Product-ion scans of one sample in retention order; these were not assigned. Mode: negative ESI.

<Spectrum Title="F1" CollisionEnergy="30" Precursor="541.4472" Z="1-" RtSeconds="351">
<msms>
  <pt productMz="59.0139" h="11"/>
  <pt productMz="61.9883" h="9"/>
  <pt productMz="87.0278" h="5"/>
  <pt productMz="118.0541" h="4"/>
  <pt productMz="132.0306" h="5"/>
  <pt productMz="259.0939" h="5"/>
  <pt productMz="271.8395" h="6"/>
  <pt productMz="295.2649" h="16"/>
  <pt productMz="377.2677" h="8"/>
  <pt productMz="541.4484" h="100"/>
</msms>
</Spectrum>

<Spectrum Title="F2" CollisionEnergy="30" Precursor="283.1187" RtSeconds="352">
<msms>
  <pt productMz="282.2526" h="1"/>
  <pt productMz="283.1991" h="1"/>
  <pt productMz="283.2643" h="100"/>
  <pt productMz="283.3470" h="1"/>
</msms>
</Spectrum>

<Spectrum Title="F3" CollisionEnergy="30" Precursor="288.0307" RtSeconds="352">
<msms>
  <pt productMz="59.0138" h="100"/>
  <pt productMz="185.9626" h="4"/>
  <pt productMz="201.8955" h="3"/>
  <pt productMz="203.9739" h="11"/>
  <pt productMz="227.9728" h="15"/>
  <pt productMz="228.9822" h="5"/>
</msms>
</Spectrum>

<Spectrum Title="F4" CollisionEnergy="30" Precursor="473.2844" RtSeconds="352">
<msms>
  <pt productMz="59.0139" h="31"/>
  <pt productMz="87.0088" h="15"/>
  <pt productMz="143.0719" h="7"/>
  <pt productMz="441.1507" h="7"/>
  <pt productMz="473.2836" h="100"/>
</msms>
</Spectrum>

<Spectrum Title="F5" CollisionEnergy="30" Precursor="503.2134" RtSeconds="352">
<msms>
  <pt productMz="59.0138" h="70"/>
  <pt productMz="86.0217" h="38"/>
  <pt productMz="143.0716" h="48"/>
  <pt productMz="168.0898" h="36"/>
  <pt productMz="185.7912" h="38"/>
  <pt productMz="428.2177" h="39"/>
  <pt productMz="429.6801" h="37"/>
  <pt productMz="438.3554" h="38"/>
  <pt productMz="503.2176" h="100"/>
</msms>
</Spectrum>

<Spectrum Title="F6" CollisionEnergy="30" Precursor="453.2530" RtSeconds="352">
<msms>
  <pt productMz="59.0138" h="47"/>
  <pt productMz="70.7772" h="29"/>
  <pt productMz="82.3865" h="32"/>
  <pt productMz="417.5695" h="34"/>
  <pt productMz="453.2527" h="100"/>
</msms>
</Spectrum>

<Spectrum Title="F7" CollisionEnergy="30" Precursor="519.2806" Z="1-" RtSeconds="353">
<msms>
  <pt productMz="59.0138" h="100"/>
  <pt productMz="232.8584" h="32"/>
  <pt productMz="404.3918" h="41"/>
  <pt productMz="459.3253" h="46"/>
</msms>
</Spectrum>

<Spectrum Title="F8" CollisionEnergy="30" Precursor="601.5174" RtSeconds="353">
<msms>
  <pt productMz="275.0516" h="45"/>
  <pt productMz="283.2638" h="100"/>
  <pt productMz="295.2648" h="65"/>
  <pt productMz="560.1412" h="42"/>
  <pt productMz="601.5226" h="64"/>
</msms>
</Spectrum>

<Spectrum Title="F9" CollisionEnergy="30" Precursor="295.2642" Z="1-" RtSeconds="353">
<msms>
  <pt productMz="295.1767" h="1"/>
  <pt productMz="295.2643" h="100"/>
  <pt productMz="295.3508" h="1"/>
</msms>
</Spectrum>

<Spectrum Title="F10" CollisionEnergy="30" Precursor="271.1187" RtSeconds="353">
<msms>
  <pt productMz="59.0138" h="42"/>
  <pt productMz="87.0090" h="24"/>
  <pt productMz="183.1029" h="23"/>
  <pt productMz="227.1297" h="26"/>
  <pt productMz="248.7504" h="22"/>
  <pt productMz="271.1206" h="100"/>
</msms>
</Spectrum>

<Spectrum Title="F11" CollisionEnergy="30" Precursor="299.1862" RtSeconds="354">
<msms>
  <pt productMz="59.0139" h="85"/>
  <pt productMz="87.0091" h="55"/>
  <pt productMz="99.0458" h="27"/>
  <pt productMz="141.1129" h="27"/>
  <pt productMz="217.0039" h="100"/>
  <pt productMz="299.1885" h="72"/>
</msms>
</Spectrum>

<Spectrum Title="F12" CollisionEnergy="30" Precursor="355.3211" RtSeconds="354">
<msms>
  <pt productMz="53.9339" h="13"/>
  <pt productMz="59.0139" h="18"/>
  <pt productMz="60.0485" h="17"/>
  <pt productMz="159.1578" h="17"/>
  <pt productMz="237.1780" h="15"/>
  <pt productMz="295.2641" h="19"/>
  <pt productMz="319.8553" h="15"/>
  <pt productMz="355.3262" h="100"/>
</msms>
</Spectrum>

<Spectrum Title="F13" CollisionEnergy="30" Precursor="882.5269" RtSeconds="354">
<msms>
  <pt productMz="224.0718" h="22"/>
  <pt productMz="239.9921" h="19"/>
  <pt productMz="255.2118" h="42"/>
  <pt productMz="257.2272" h="20"/>
  <pt productMz="281.2456" h="23"/>
  <pt productMz="299.2019" h="48"/>
  <pt productMz="301.2174" h="100"/>
  <pt productMz="808.5280" h="41"/>
  <pt productMz="866.6891" h="21"/>
</msms>
</Spectrum>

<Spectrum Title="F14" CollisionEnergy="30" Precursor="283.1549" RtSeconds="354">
<msms>
  <pt productMz="283.1990" h="1"/>
  <pt productMz="283.2644" h="100"/>
  <pt productMz="283.3286" h="1"/>
  <pt productMz="283.3468" h="1"/>
</msms>
</Spectrum>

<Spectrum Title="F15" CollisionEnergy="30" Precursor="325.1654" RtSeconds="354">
<msms>
  <pt productMz="325.2375" h="41"/>
  <pt productMz="325.3129" h="100"/>
  <pt productMz="374.6894" h="16"/>
  <pt productMz="1115.3398" h="21"/>
  <pt productMz="1130.9583" h="20"/>
  <pt productMz="3614.1323" h="23"/>
</msms>
</Spectrum>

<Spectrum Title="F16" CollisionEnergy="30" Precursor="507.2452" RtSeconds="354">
<msms>
  <pt productMz="56.5329" h="67"/>
  <pt productMz="57.2829" h="75"/>
  <pt productMz="87.0092" h="87"/>
  <pt productMz="102.9562" h="66"/>
  <pt productMz="125.2099" h="71"/>
  <pt productMz="234.4312" h="69"/>
  <pt productMz="293.0718" h="100"/>
</msms>
</Spectrum>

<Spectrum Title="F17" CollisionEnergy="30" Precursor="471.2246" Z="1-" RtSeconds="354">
<msms>
  <pt productMz="59.0139" h="100"/>
  <pt productMz="122.5749" h="37"/>
  <pt productMz="126.2624" h="27"/>
  <pt productMz="133.3799" h="30"/>
  <pt productMz="352.6347" h="31"/>
</msms>
</Spectrum>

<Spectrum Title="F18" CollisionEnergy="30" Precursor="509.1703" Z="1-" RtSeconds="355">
<msms>
  <pt productMz="170.3329" h="12"/>
  <pt productMz="198.5389" h="11"/>
  <pt productMz="382.5510" h="10"/>
  <pt productMz="425.0763" h="37"/>
  <pt productMz="493.1374" h="100"/>
  <pt productMz="509.1700" h="31"/>
</msms>
</Spectrum>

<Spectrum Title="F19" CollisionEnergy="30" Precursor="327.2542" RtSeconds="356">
<msms>
  <pt productMz="59.0137" h="52"/>
  <pt productMz="87.0088" h="22"/>
  <pt productMz="309.2447" h="27"/>
  <pt productMz="327.2574" h="100"/>
</msms>
</Spectrum>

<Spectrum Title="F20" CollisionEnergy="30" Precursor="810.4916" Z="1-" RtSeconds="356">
<msms>
  <pt productMz="132.9285" h="57"/>
  <pt productMz="134.7568" h="60"/>
  <pt productMz="283.2654" h="100"/>
</msms>
</Spectrum>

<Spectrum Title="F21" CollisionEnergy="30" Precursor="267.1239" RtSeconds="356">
<msms>
  <pt productMz="65.0927" h="98"/>
  <pt productMz="226.1525" h="100"/>
  <pt productMz="261.8800" h="91"/>
</msms>
</Spectrum>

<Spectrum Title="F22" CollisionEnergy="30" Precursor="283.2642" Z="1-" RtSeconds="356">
<msms>
  <pt productMz="283.1837" h="1"/>
  <pt productMz="283.1990" h="1"/>
  <pt productMz="283.2643" h="100"/>
  <pt productMz="283.3290" h="1"/>
  <pt productMz="283.3461" h="1"/>
</msms>
</Spectrum>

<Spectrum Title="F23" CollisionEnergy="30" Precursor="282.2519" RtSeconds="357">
<msms>
  <pt productMz="75.3932" h="5"/>
  <pt productMz="83.0500" h="7"/>
  <pt productMz="282.2518" h="100"/>
</msms>
</Spectrum>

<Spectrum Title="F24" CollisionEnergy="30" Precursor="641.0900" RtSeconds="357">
<msms>
  <pt productMz="94.9971" h="100"/>
  <pt productMz="109.9470" h="81"/>
  <pt productMz="283.2643" h="66"/>
  <pt productMz="292.8745" h="58"/>
</msms>
</Spectrum>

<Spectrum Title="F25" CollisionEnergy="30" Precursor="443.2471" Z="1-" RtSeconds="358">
<msms>
  <pt productMz="359.1536" h="100"/>
  <pt productMz="360.1552" h="5"/>
  <pt productMz="427.2164" h="56"/>
  <pt productMz="428.2183" h="3"/>
  <pt productMz="443.2484" h="5"/>
</msms>
</Spectrum>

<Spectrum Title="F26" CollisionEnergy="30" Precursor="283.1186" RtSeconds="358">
<msms>
  <pt productMz="283.1841" h="1"/>
  <pt productMz="283.1983" h="1"/>
  <pt productMz="283.2643" h="100"/>
  <pt productMz="283.3282" h="1"/>
  <pt productMz="283.3467" h="1"/>
</msms>
</Spectrum>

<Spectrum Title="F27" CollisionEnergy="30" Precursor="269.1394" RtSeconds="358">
<msms>
  <pt productMz="72.9932" h="100"/>
</msms>
</Spectrum>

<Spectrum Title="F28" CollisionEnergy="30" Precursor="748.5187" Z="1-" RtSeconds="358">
<msms>
  <pt productMz="98.0861" h="1"/>
  <pt productMz="120.0089" h="1"/>
  <pt productMz="175.1135" h="1"/>
  <pt productMz="356.8027" h="1"/>
  <pt productMz="748.5194" h="100"/>
</msms>
</Spectrum>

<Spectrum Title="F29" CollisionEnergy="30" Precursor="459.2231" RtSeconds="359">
<msms>
  <pt productMz="59.0140" h="100"/>
  <pt productMz="82.9998" h="33"/>
  <pt productMz="97.0654" h="36"/>
  <pt productMz="113.0606" h="38"/>
  <pt productMz="283.2639" h="53"/>
  <pt productMz="318.3152" h="29"/>
  <pt productMz="392.6715" h="30"/>
  <pt productMz="428.3170" h="29"/>
  <pt productMz="459.2276" h="58"/>
</msms>
</Spectrum>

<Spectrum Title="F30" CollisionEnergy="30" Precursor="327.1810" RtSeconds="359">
<msms>
  <pt productMz="59.0139" h="100"/>
</msms>
</Spectrum>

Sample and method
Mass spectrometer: Thermo Orbitrap ID-X Tribrid
Study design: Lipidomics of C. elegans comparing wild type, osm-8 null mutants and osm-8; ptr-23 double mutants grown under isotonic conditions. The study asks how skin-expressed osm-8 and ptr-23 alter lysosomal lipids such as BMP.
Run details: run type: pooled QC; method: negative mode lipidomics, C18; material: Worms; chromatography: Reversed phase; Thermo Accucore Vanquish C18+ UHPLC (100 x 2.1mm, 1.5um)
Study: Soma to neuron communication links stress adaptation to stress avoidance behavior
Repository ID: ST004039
